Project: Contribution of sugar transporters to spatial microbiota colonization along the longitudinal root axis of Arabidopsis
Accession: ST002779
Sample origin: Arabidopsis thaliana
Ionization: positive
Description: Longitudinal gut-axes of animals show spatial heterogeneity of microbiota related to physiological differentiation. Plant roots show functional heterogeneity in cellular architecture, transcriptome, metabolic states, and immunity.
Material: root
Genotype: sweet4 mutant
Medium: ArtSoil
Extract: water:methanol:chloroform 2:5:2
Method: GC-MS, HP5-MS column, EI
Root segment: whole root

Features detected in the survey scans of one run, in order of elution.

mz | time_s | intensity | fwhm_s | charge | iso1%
178.0 | 307 | 1.4e4 | 1 | 1 | 23
176.1 | 308 | 2.6e4 | 1 | 1 | 18
64.0 | 309 | 2.8e4 | 1 | - | -
100.0 | 309 | 2.0e4 | 1 | - | -
99.0 | 309 | 1.4e4 | 2 | - | -
141.0 | 309 | 1.3e4 | 1 | - | -
157.0 | 309 | 1.1e4 | 1 | 1 | 21
111.0 | 309 | 7.9e3 | 1 | - | -
139.0 | 309 | 4.9e3 | 1 | - | -
102.0 | 309 | 4.5e3 | 1 | - | -
114.0 | 309 | 3.5e3 | 2 | - | -
129.1 | 309 | 3.3e3 | 1 | - | -
142.0 | 309 | 3.0e3 | 2 | - | -
192.0 | 309 | 1.7e4 | 1 | 1 | 21
162.0 | 309 | 1.4e4 | 1 | - | -
133.0 | 309 | 1.3e4 | 2 | - | -
166.0 | 309 | 1.3e4 | 1 | 1 | 16
94.6 | 309 | 1.2e4 | 1 | - | -
137.0 | 309 | 1.2e4 | 1 | - | -
138.0 | 309 | 1.2e4 | 1 | - | -
208.0 | 309 | 9.1e3 | 1 | 1 | 21
81.0 | 309 | 7.9e3 | 2 | - | -
115.0 | 309 | 6.5e3 | 1 | - | -
121.0 | 309 | 4.2e3 | 2 | - | -
96.1 | 309 | 2.8e3 | 2 | - | -
97.0 | 309 | 4.6e3 | 3 | - | -
98.1 | 310 | 7.6e3 | 3 | - | -
83.0 | 310 | 3.3e3 | 3 | - | -
89.0 | 311 | 1.3e4 | 1 | - | -
159.0 | 311 | 9.5e3 | 1 | 1 | 17
145.0 | 313 | 4.1e3 | 1 | - | -
173.0 | 315 | 4.0e3 | 1 | 1 | 19
133.0 | 316 | 2.2e4 | 2 | - | -
117.0 | 316 | 2.2e4 | 2 | - | -
191.0 | 316 | 1.6e4 | 2 | 1 | 18
178.0 | 316 | 3.2e3 | 1 | - | -
85.1 | 317 | 1.5e4 | 2 | - | -
99.1 | 317 | 3.4e3 | 2 | - | -
189.1 | 319 | 1.4e4 | 1 | 1 | 23
159.1 | 319 | 1.1e4 | 1 | 1 | 16
